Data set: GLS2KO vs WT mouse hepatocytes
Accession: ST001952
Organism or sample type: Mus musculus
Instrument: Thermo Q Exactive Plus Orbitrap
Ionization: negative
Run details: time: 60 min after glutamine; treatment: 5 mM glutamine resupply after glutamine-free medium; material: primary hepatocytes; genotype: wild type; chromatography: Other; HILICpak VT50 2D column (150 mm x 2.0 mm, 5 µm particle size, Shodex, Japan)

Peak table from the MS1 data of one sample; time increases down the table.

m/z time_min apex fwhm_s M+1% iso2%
127.051 27.94 5.6e5 4 - -
126.759 27.94 5.1e5 3 - -
371.934 27.95 3.8e6 126 - -
172.098 27.95 3.6e5 189 - -
126.760 27.95 2.8e5 5 - -
126.759 28.02 4.6e5 5 - -
127.051 28.02 4.1e5 4 - -
276.800 28.04 5.8e6 169 - -
380.715 28.04 5.4e5 195 - -
91.004 28.04 3.0e5 44 5 -
127.051 28.22 3.6e5 9 - -
126.759 28.29 4.2e5 4 - -
127.051 28.41 4.3e5 4 - -
126.759 28.42 5.6e5 5 - -
91.004 28.54 2.7e5 19 - -
126.759 28.79 3.5e5 13 - -
127.051 28.89 3.2e5 3 - -
126.759 29.03 3.4e5 4 - -
127.051 29.03 3.1e5 3 - -
112.986 29.10 2.6e6 525 2 1
127.051 29.12 2.9e5 7 - -
126.759 29.22 2.7e5 4 - -
127.051 29.28 3.3e5 7 - -
174.957 29.35 3.7e6 90 3 1
242.944 29.35 4.0e5 110 - -
127.052 29.43 2.9e5 4 - -
126.759 29.99 2.8e5 5 - -
127.051 29.99 2.8e5 4 - -
126.760 30.01 2.8e5 4 - -
102.056 30.08 3.1e5 533 - -
127.051 30.19 2.9e5 3 - -
174.078 30.47 6.9e5 473 - -
224.904 30.47 5.9e5 138 - -
127.051 30.66 2.7e5 4 - -
316.740 31.02 8.7e5 193 - -
318.738 31.02 3.9e5 136 - -
126.759 31.15 2.9e5 4 - -
194.893 31.39 5.7e5 336 - -
191.020 32.12 1.9e6 5 7 1
611.149 32.12 7.0e5 7 21 6
276.800 32.45 8.3e5 43 - -
224.904 32.45 5.3e5 178 - -
194.893 32.47 5.0e5 175 - -
142.997 32.47 2.7e5 181 - -
316.740 48.34 6.8e5 21 - -
318.738 48.35 3.1e5 16 - -
293.177 48.39 6.0e5 9 17 1
174.078 48.42 1.5e6 18 6 1
102.056 48.42 5.9e5 18 3 -
119.035 48.42 4.3e5 17 - -
207.140 48.42 3.4e5 9 12 -
127.051 48.45 3.4e5 7 - -
75.009 48.47 5.4e6 44 2 1
182.989 48.47 6.0e5 10 2 -
171.067 48.47 5.0e5 10 7 -
117.020 48.47 3.1e5 26 4 -
251.093 48.47 3.1e5 7 12 -
197.808 48.51 3.0e5 15 3 40
127.052 48.54 3.2e5 7 - -
194.083 48.57 2.0e6 5 11 1
276.800 48.59 1.3e6 29 - -
128.036 48.59 2.9e5 31 - -
563.556 48.60 4.2e5 18 2 -
193.087 48.62 5.7e5 6 10 -
127.052 48.71 3.1e5 5 - -
138.020 48.74 3.7e5 8 6 -
126.759 48.77 3.9e5 13 - -
270.813 48.81 3.1e5 38 - -
126.905 48.83 4.9e7 59 - -
371.934 48.83 5.6e6 39 7 -
301.990 48.83 5.0e5 28 8 -
356.898 48.83 4.2e5 30 - -
248.844 48.83 3.6e5 29 - -
127.051 48.87 4.3e5 4 - -
144.965 48.91 2.3e6 4 - -
380.715 49.00 1.1e6 44 - -
126.759 49.06 4.6e5 9 - -
127.051 49.06 4.4e5 9 - -
325.185 49.12 5.9e5 8 17 5
168.990 49.13 4.1e5 7 3 -
254.818 49.13 3.3e5 27 - -
327.908 49.17 7.8e6 25 4 -
341.923 49.17 2.8e6 23 - -
148.953 49.17 1.1e6 6 - -
311.170 49.17 9.8e5 6 15 4
355.939 49.19 4.6e5 23 - -
127.051 49.23 3.8e5 3 - -
126.759 49.23 3.2e5 14 - -
297.154 49.23 3.2e5 8 17 3
343.978 49.29 1.1e6 28 6 28
299.951 49.35 3.5e6 11 - -
313.967 49.35 1.2e6 10 5 31
301.948 49.35 1.1e6 10 4 -
318.019 49.39 9.4e5 20 6 -
275.989 49.42 1.1e6 9 5 -
98.949 49.43 2.0e8 8 0 33
271.995 49.43 1.1e7 9 4 66
286.011 49.43 5.1e6 9 5 65
300.027 49.43 2.0e6 7 6 61
102.950 49.43 5.2e5 8 - -
